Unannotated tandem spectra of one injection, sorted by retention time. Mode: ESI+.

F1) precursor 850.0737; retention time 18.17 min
229.0491 (100) | 230.0562 (9) | 231.0512 (9) | 315.9994 (8) | 559.7103 (9) | 596.1816 (8) | 610.7795 (8) | 644.0073 (43) | 648.8464 (10) | 747.8131 (8)

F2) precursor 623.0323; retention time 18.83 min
331.9545 (15) | 393.9701 (25) | 413.9778 (14) | 415.9742 (18) | 455.9882 (22) | 475.9949 (25) | 477.9869 (38) | 540.0064 (100) | 558.0170 (32) | 623.0315 (96)

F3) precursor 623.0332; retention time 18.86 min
331.9533 (14) | 393.9729 (18) | 413.9765 (11) | 455.9872 (15) | 475.9928 (18) | 477.9912 (29) | 540.0065 (89) | 541.0084 (13) | 558.0154 (29) | 623.0311 (100)

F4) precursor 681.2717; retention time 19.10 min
103.1267 (7) | 115.0777 (6) | 165.0710 (5) | 493.2444 (5) | 495.2619 (5) | 545.2670 (11) | 546.2687 (9) | 591.2776 (18) | 635.2636 (10) | 681.2731 (100)

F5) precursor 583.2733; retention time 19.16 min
137.0551 (6) | 140.0757 (5) | 183.0638 (5) | 191.1043 (5) | 237.1181 (7) | 281.1323 (6) | 515.2770 (5) | 537.2709 (7) | 538.2703 (7) | 583.2784 (100)

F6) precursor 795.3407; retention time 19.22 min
173.0822 (9) | 211.0909 (9) | 241.1494 (9) | 401.2225 (8) | 413.7556 (8) | 653.4044 (8) | 705.3479 (10) | 750.3554 (8) | 793.2917 (8) | 795.3431 (100)

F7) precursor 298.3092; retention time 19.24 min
110.1056 (7) | 135.0823 (12) | 190.0936 (8) | 221.1609 (6) | 266.9987 (7) | 281.2657 (7) | 283.0244 (8) | 283.2705 (7) | 296.1506 (7) | 298.3102 (100)

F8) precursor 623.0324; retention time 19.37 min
331.9542 (13) | 393.9711 (26) | 413.9734 (13) | 415.9742 (12) | 455.9897 (25) | 475.9913 (26) | 477.9901 (39) | 540.0066 (91) | 558.0171 (27) | 623.0320 (100)

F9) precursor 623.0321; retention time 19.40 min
393.9674 (21) | 413.9740 (12) | 415.9736 (11) | 455.9886 (22) | 475.9924 (23) | 477.9905 (34) | 540.0065 (89) | 541.0096 (10) | 558.0168 (23) | 623.0334 (100)

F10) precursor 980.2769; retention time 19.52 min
167.0560 (43) | 239.0932 (63) | 299.0611 (100) | 301.0639 (27) | 355.0703 (87) | 356.0740 (29) | 359.0308 (55) | 429.0862 (61) | 503.1098 (42) | 504.1104 (25)

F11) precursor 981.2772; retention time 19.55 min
167.0562 (49) | 225.0432 (34) | 239.0951 (92) | 299.0635 (100) | 355.0690 (97) | 359.0294 (56) | 360.0294 (26) | 415.0388 (24) | 429.0878 (66) | 430.0906 (34)

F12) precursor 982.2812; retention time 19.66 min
167.0536 (42) | 225.0429 (32) | 239.0957 (75) | 299.0612 (100) | 355.0699 (85) | 356.0710 (29) | 359.0295 (46) | 415.0374 (35) | 429.0877 (71) | 503.1047 (35)

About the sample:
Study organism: Colostethus panamansis
Acquired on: maXis
Setting: ventral skin
Extract: ethyl acetate
Medium: R2A broth
Dataset: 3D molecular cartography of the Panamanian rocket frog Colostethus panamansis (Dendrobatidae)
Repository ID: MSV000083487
